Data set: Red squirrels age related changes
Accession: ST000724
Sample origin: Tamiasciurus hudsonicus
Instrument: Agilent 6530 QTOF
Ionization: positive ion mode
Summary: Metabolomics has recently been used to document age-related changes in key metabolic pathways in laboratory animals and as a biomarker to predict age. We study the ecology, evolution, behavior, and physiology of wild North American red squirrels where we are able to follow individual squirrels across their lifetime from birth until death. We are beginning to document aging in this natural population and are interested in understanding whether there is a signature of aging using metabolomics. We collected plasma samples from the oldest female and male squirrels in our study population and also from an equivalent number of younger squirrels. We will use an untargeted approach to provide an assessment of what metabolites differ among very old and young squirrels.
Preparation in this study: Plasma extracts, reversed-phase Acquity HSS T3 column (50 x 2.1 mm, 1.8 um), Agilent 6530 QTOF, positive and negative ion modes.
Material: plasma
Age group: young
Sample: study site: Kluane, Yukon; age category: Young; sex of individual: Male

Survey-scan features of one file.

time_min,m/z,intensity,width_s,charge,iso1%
16.52,281.212,2.5e4,5,1,20
16.52,479.227,2.2e4,5,1,27
16.83,175.112,3.2e4,5,1,13
17.02,172.977,1.4e4,739,-,-
17.08,324.244,2.3e4,5,1,26
17.08,162.626,1.6e4,5,2,26
17.11,267.157,3.1e4,5,1,15
17.46,265.189,1.5e4,5,1,15
17.46,300.200,1.7e4,5,-,-
17.48,333.169,1.8e4,5,1,20
17.48,311.187,1.5e4,5,1,22
17.54,195.102,2.7e5,5,1,11
17.54,167.070,3.3e4,6,1,10
17.54,158.055,1.4e4,6,2,21
17.62,386.291,1.5e4,5,1,24
17.64,141.959,4.7e4,680,-,-
17.64,390.286,3.2e4,5,1,23
17.72,172.170,4.3e4,5,1,12
17.82,344.281,1.4e4,5,1,22
17.83,423.200,5.0e4,5,1,22
17.97,291.158,1.6e4,5,1,22
18.03,815.336,3.6e4,5,1,16
18.03,815.086,3.4e4,5,2,76
18.04,814.836,2.1e4,5,1,83
18.06,356.281,1.6e4,5,1,26
18.15,239.162,3.5e4,5,1,14
18.32,337.106,3.0e4,5,1,19
18.34,239.162,1.9e4,5,1,14
18.42,616.177,3.4e4,5,1,40
18.53,538.281,3.9e4,8,1,31
18.53,554.247,2.0e4,8,1,31
18.55,498.289,6.1e4,9,1,31
18.55,480.279,3.3e4,9,1,32
18.56,462.267,1.5e4,9,1,31
18.58,261.185,3.0e4,5,1,18
18.59,459.200,2.4e5,5,1,23
18.59,437.210,1.2e5,5,1,25
18.59,137.060,1.1e5,5,1,10
18.59,454.244,1.1e5,5,1,25
18.59,415.212,4.7e4,5,1,28
18.59,313.092,2.9e4,5,1,21
18.59,238.087,2.8e4,5,2,29
18.59,432.239,2.5e4,5,-,-
18.59,404.301,2.0e4,6,1,27
18.59,419.207,1.5e4,5,1,25
18.60,302.215,3.4e4,5,1,20
19.02,249.183,4.4e4,5,1,16
19.02,191.179,1.9e4,5,1,16
19.22,343.296,3.0e4,5,1,21
19.28,249.183,3.8e4,5,1,16
19.28,191.180,1.5e4,5,1,16
19.43,461.215,6.7e4,5,1,26
19.43,137.060,2.6e4,5,1,10
19.43,439.234,2.6e4,5,-,-
19.43,456.260,1.9e4,5,1,25
19.44,418.317,1.5e5,5,1,23
19.47,299.201,3.7e4,5,1,23
19.52,331.189,3.0e4,5,1,21
19.52,309.207,1.9e4,5,1,19
19.69,445.332,3.6e4,4,1,32
19.69,503.335,2.8e4,5,1,32
19.75,301.217,1.5e4,5,1,23
19.77,331.190,5.7e4,4,1,21
19.77,291.197,2.7e4,5,1,23
19.86,235.169,2.1e4,5,1,16
20.03,481.354,3.0e5,4,1,31
20.03,503.336,1.5e5,5,1,30
20.03,983.680,5.1e4,4,1,62
20.03,565.305,1.8e4,5,1,36
20.30,125.987,9.5e4,663,-,-
20.32,225.149,2.6e4,5,1,14
20.40,337.236,5.9e4,4,1,20
20.53,200.201,1.5e4,5,1,19
20.54,421.220,1.5e4,5,1,23
20.62,301.217,4.1e4,5,1,22
20.63,365.137,2.0e4,8,1,24
20.75,567.163,4.6e4,4,1,34
20.75,545.181,1.6e4,5,1,34
20.79,287.162,1.9e4,5,1,17
20.81,301.142,1.2e5,4,1,17
20.81,279.160,3.0e4,4,1,18
20.83,84.960,3.5e4,575,-,-
20.84,623.305,1.8e4,4,1,31
20.86,289.155,2.4e5,5,1,12
20.86,267.173,1.5e5,5,1,13
20.86,211.109,1.5e4,5,1,11
20.87,446.349,1.6e4,5,1,30
20.87,211.111,1.5e4,6,1,11
20.87,555.320,1.5e4,4,1,29
20.88,335.127,4.4e4,4,1,22
20.97,301.142,1.6e5,4,1,17
20.97,279.161,3.6e4,4,1,18
20.97,205.086,2.0e4,4,1,14
20.97,149.023,1.7e4,4,1,11
21.17,970.703,6.2e4,5,-,-
21.17,971.044,3.3e4,5,-,-
21.17,971.157,2.4e4,5,-,-
21.18,970.936,4.8e4,5,-,-
21.23,301.217,1.8e4,7,1,23
21.27,356.281,4.8e4,4,1,27
